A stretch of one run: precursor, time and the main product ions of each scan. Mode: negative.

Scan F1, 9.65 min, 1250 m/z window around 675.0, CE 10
Ion m/z:
99.93, 168.99, 174.96, 183.02, 225.16, 242.18, 264.17, 297.16, 326.14, 368.99
relative abundance:
409, 334, 425, 443, 568, 999, 478, 324, 329, 418

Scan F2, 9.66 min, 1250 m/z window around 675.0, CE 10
Ion m/z:
99.93, 174.96, 181.17, 183.02, 225.16, 242.18, 243.19, 264.17, 326.14, 368.99
relative abundance:
116, 130, 277, 125, 554, 999, 172, 450, 258, 134

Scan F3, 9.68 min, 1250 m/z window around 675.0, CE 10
Ion m/z:
174.96, 181.17, 183.02, 225.16, 242.18, 243.19, 264.17, 310.17, 326.14, 368.99
relative abundance:
96, 242, 96, 503, 999, 157, 395, 109, 214, 110

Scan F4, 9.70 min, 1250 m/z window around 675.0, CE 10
Ion m/z:
99.93, 174.96, 181.17, 183.02, 225.16, 242.18, 243.19, 264.17, 326.14, 368.99
relative abundance:
150, 154, 250, 167, 513, 999, 173, 393, 238, 166

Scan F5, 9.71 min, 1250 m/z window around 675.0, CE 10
Ion m/z:
99.93, 168.99, 174.96, 183.02, 225.16, 242.18, 264.17, 297.16, 311.18, 368.99
relative abundance:
423, 352, 408, 519, 515, 999, 352, 369, 312, 439

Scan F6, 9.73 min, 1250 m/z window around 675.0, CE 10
Ion m/z:
99.93, 112.99, 169.00, 174.96, 183.02, 184.01, 242.18, 297.16, 311.18, 368.99
relative abundance:
783, 537, 668, 709, 999, 508, 516, 626, 521, 788

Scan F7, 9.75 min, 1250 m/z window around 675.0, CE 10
Ion m/z:
99.93, 112.99, 130.97, 169.00, 174.96, 183.02, 184.01, 297.16, 311.18, 368.99
relative abundance:
874, 534, 372, 734, 766, 999, 551, 699, 586, 889

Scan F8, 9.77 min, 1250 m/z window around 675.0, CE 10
Ion m/z:
99.93, 112.99, 130.97, 168.99, 174.96, 183.02, 184.01, 297.16, 311.18, 368.99
relative abundance:
876, 563, 407, 727, 789, 999, 562, 772, 633, 884

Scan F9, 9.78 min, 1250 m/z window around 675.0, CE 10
Ion m/z:
99.93, 112.99, 130.97, 169.00, 174.96, 183.02, 184.01, 297.16, 311.18, 368.99
relative abundance:
814, 510, 386, 679, 771, 999, 559, 681, 553, 819

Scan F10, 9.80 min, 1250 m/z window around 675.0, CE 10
Ion m/z:
99.93, 112.99, 169.00, 174.96, 183.02, 184.01, 297.16, 311.18, 325.19, 368.99
relative abundance:
820, 513, 670, 775, 999, 496, 671, 574, 404, 799

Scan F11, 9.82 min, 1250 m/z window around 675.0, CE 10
Ion m/z:
99.93, 112.99, 168.99, 174.96, 183.02, 184.01, 297.16, 311.18, 325.19, 368.99
relative abundance:
781, 515, 648, 733, 999, 499, 652, 554, 357, 775

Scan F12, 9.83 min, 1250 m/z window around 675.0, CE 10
Ion m/z:
99.93, 112.99, 130.97, 168.99, 174.96, 183.02, 184.01, 297.16, 311.18, 368.99
relative abundance:
801, 507, 393, 736, 743, 999, 507, 686, 610, 889

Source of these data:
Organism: Homo sapiens
Acquired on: Waters Xevo-G2-S
Study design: T cells from a healthy donor were either left untransduced or transduced with a PTPRD-based CAR, then expanded for 9 days. Intracellular metabolites were profiled by untargeted LC-MS to compare the metabolism of CAR T-cells with untransduced T-cells.
This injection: medium: TexMACS with IL-7, IL-15 and 3% human serum; genotype: untransduced (no CAR); extract: 80% methanol; clinical group: healthy donor; material: T cells
Title: Metabolomic analysis of CAR T-cells and untransduced T-cells from healthy donor
Accession: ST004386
